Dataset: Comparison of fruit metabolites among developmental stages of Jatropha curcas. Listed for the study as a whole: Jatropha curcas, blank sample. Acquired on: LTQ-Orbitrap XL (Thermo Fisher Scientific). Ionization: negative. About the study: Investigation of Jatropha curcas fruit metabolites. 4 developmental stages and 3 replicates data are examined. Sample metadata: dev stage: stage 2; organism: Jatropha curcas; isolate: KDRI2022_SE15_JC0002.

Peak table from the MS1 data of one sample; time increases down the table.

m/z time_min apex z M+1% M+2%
431.219 33.76 1.5e5 - - -
499.253 33.76 1.0e5 - - -
865.294 33.85 1.7e5 - - -
569.073 33.91 2.8e5 - - -
329.232 33.91 2.4e5 1 13 -
1051.283 33.91 1.6e5 1 55 -
365.159 33.94 2.9e5 1 19 -
309.206 33.94 2.7e5 1 18 -
561.201 33.94 1.3e5 1 31 66
461.217 33.94 1.3e5 1 35 -
690.341 33.97 2.0e5 1 36 -
377.209 33.97 1.2e5 - - -
125.024 34.03 2.9e5 - - -
629.222 34.06 3.4e5 1 37 -
341.196 34.06 2.9e5 1 18 -
641.222 34.09 6.6e5 1 34 10
438.930 34.09 6.2e5 - - -
222.956 34.09 5.2e5 - - -
1322.647 34.09 1.4e5 - - -
225.057 34.09 1.1e5 - - -
442.924 34.12 3.9e5 - - -
471.258 34.12 1.9e5 1 36 -
173.045 34.12 1.4e5 - - -
572.064 34.12 1.3e5 - - -
629.131 34.12 9.9e4 2 76 -
429.248 34.15 3.5e5 1 25 -
447.250 34.15 2.3e5 - - -
479.227 34.15 1.9e5 1 37 22
895.336 34.21 1.1e5 1 53 -
659.392 34.24 7.9e5 - - -
876.327 34.24 4.4e5 - - -
625.284 34.24 2.0e5 1 39 -
1050.290 34.24 1.1e5 - - -
461.216 34.26 3.0e5 1 23 -
1320.650 34.26 1.8e5 - - -
727.331 34.32 2.3e5 1 47 -
1450.792 34.32 1.4e5 - - -
540.329 34.32 1.1e5 - - -
676.325 34.38 2.6e5 1 43 -
547.185 34.38 1.8e5 - - -
363.193 34.38 1.3e5 - - -
390.212 34.38 1.2e5 - - -
549.182 34.38 1.0e5 - - -
309.206 34.38 1.0e5 - - -
1147.690 34.41 2.1e5 - - -
208.063 34.41 1.9e5 - - -
698.213 34.44 4.3e5 - - -
501.269 34.44 1.5e5 1 36 -
347.185 34.50 2.8e5 1 29 -
343.045 34.53 8.1e5 1 23 -
429.248 34.59 6.5e5 1 23 -
322.201 34.59 2.2e5 - - -
419.219 34.59 1.3e5 - - -
732.351 34.59 1.3e5 1 35 -
1049.287 34.62 2.2e5 - - -
341.196 34.62 1.3e5 - - -
164.950 34.65 2.8e5 - - -
796.322 34.65 1.2e5 1 37 -
875.238 34.71 1.3e5 1 45 -
253.107 34.77 8.5e5 1 11 -
571.070 34.79 1.8e5 - - -
660.396 34.82 3.0e5 - - -
643.237 34.85 3.0e5 1 37 -
501.269 34.88 1.5e5 1 30 -
535.253 34.88 9.8e4 - - -
641.222 34.97 7.5e5 1 35 -
394.975 35.03 3.7e5 - - -
330.979 35.06 3.2e5 - - -
307.191 35.09 1.9e5 - - -
699.216 35.09 1.0e5 - - -
325.201 35.12 2.8e5 1 18 -
431.264 35.12 1.0e5 - - -
1180.433 35.15 1.5e5 - - -
447.214 35.18 5.9e5 1 22 -
211.133 35.18 1.1e5 - - -
416.088 35.21 1.1e5 - - -
440.927 35.23 9.6e5 - - -
461.217 35.23 1.5e5 1 30 -
833.356 35.23 1.3e5 - - -
963.499 35.23 1.3e5 - - -
1321.645 35.26 1.6e5 - - -
467.227 35.29 3.0e5 - - -
631.237 35.29 1.5e5 1 48 -
208.063 35.32 1.7e5 - - -
655.200 35.38 1.5e5 - - -
782.343 35.41 5.7e5 - - -
1319.646 35.41 2.2e5 - - -
867.476 35.41 2.1e5 1 39 -
613.297 35.41 1.3e5 - - -
1263.560 35.44 1.2e5 - - -
653.203 35.46 2.5e5 - - -
315.123 35.46 1.5e5 - - -
479.240 35.49 1.5e5 - - -
307.191 35.52 3.2e5 1 21 -
163.957 35.52 1.2e5 - - -
1264.563 35.55 1.1e5 1 27 -
783.347 35.58 2.1e5 - - -
309.206 35.58 1.6e5 - - -
343.212 35.61 1.4e5 - - -
429.248 35.64 1.1e5 1 29 -
463.209 35.70 5.3e5 1 25 -
445.198 35.70 1.4e5 - - -
463.232 35.78 1.7e5 1 24 -
164.950 35.87 2.5e5 - - -
311.185 35.87 1.6e5 - - -
325.183 35.90 6.9e5 1 23 4
323.185 35.93 3.2e5 1 15 -
962.495 35.93 2.3e5 - - -
209.055 35.93 1.1e5 - - -
343.248 35.96 5.6e5 1 19 -
119.035 35.96 3.5e5 - - -
643.237 35.96 2.8e5 1 46 -
223.133 35.96 1.6e5 - - -
1178.427 35.99 6.9e5 - - -
439.933 35.99 1.2e5 - - -
1448.786 36.08 3.2e5 - - -
329.232 36.08 1.1e5 - - -
483.222 36.08 1.1e5 - - -
1179.430 36.16 3.8e5 - - -
749.531 36.19 3.4e5 1 49 16
719.484 36.19 3.0e5 - - -
1449.789 36.19 2.6e5 - - -
339.217 36.22 1.9e5 - - -
291.196 36.25 6.6e5 1 18 -
469.243 36.25 2.4e5 1 29 -
461.216 36.25 1.3e5 1 24 -
743.448 36.25 9.8e4 1 34 -
481.255 36.28 3.7e5 - - -
529.174 36.28 2.4e5 1 27 56
658.314 36.28 2.4e5 1 36 -
211.133 36.28 2.3e5 - - -
507.271 36.28 1.9e5 1 31 -
345.183 36.28 1.4e5 - - -
429.248 36.37 2.2e5 - - -
383.243 36.37 2.0e5 1 19 -
985.572 36.37 1.3e5 1 57 -
1109.599 36.40 3.0e5 1 63 22
983.555 36.40 1.6e5 - - -
675.357 36.43 7.9e5 1 37 11
431.264 36.43 7.9e5 1 20 -
895.326 36.43 5.9e5 1 47 70
711.334 36.43 5.8e5 1 33 33
1397.727 36.43 2.9e5 1 71 29
397.134 36.43 1.4e5 - - -
738.353 36.43 1.3e5 1 42 -
421.235 36.43 1.1e5 - - -
734.367 36.43 1.0e5 - - -
775.546 36.52 1.4e5 1 39 -
720.488 36.52 1.3e5 - - -
581.273 36.52 1.1e5 1 49 -
407.219 36.52 1.1e5 - - -
208.063 36.55 1.8e5 1 16 -
425.216 36.55 1.4e5 - - -
161.045 36.64 9.2e5 - - -
445.198 36.64 1.1e5 1 33 -
798.338 36.67 1.2e5 1 47 -
475.033 36.69 1.2e5 - - -
297.076 36.72 2.4e5 1 20 -
471.039 36.75 1.0e6 1 26 61
539.125 36.75 4.2e5 1 35 32
685.312 36.75 1.9e5 1 47 -
314.066 36.75 1.8e5 - - -
723.117 36.75 1.4e5 1 48 54
852.258 36.75 1.1e5 1 52 -
251.076 36.78 1.6e5 - - -
361.201 36.80 1.2e5 - - -
293.175 36.83 7.6e5 1 17 -
655.237 36.86 1.1e5 - - -
829.485 36.89 5.5e5 - - -
721.435 36.89 1.8e5 - - -
1059.668 36.89 1.3e5 1 71 -
1199.728 36.92 4.5e5 1 62 26
1227.710 36.92 2.5e5 1 63 26
805.466 36.92 1.2e5 - - -
899.507 36.97 2.3e5 - - -
765.447 36.97 2.2e5 1 26 -
765.431 36.97 1.6e5 - - -
765.531 36.97 1.3e5 1 53 -
855.518 36.97 1.1e5 - - -
175.332 37.00 1.3e5 - - -
175.444 37.00 1.0e5 - - -
766.467 37.03 3.7e5 1 28 -
765.518 37.03 2.4e5 1 29 -
765.441 37.03 1.6e5 1 34 -
765.540 37.03 1.2e5 1 42 -
765.524 37.03 1.1e5 1 62 -
811.528 37.03 1.1e5 1 82 -
900.511 37.05 1.1e5 - - -
721.430 37.11 3.0e5 1 68 -
1487.858 37.11 1.8e5 1 99 45
879.479 37.14 2.0e5 - - -
675.358 37.14 1.8e5 1 32 19
723.448 37.14 1.3e5 - - -
1075.700 37.17 2.1e5 1 54 13
1024.467 37.17 1.7e5 1 61 -
830.488 37.17 1.4e5 - - -
711.335 37.17 1.1e5 - - -
895.327 37.17 1.0e5 1 80 79
425.217 37.23 2.4e5 1 24 -
723.436 37.23 9.9e4 - - -
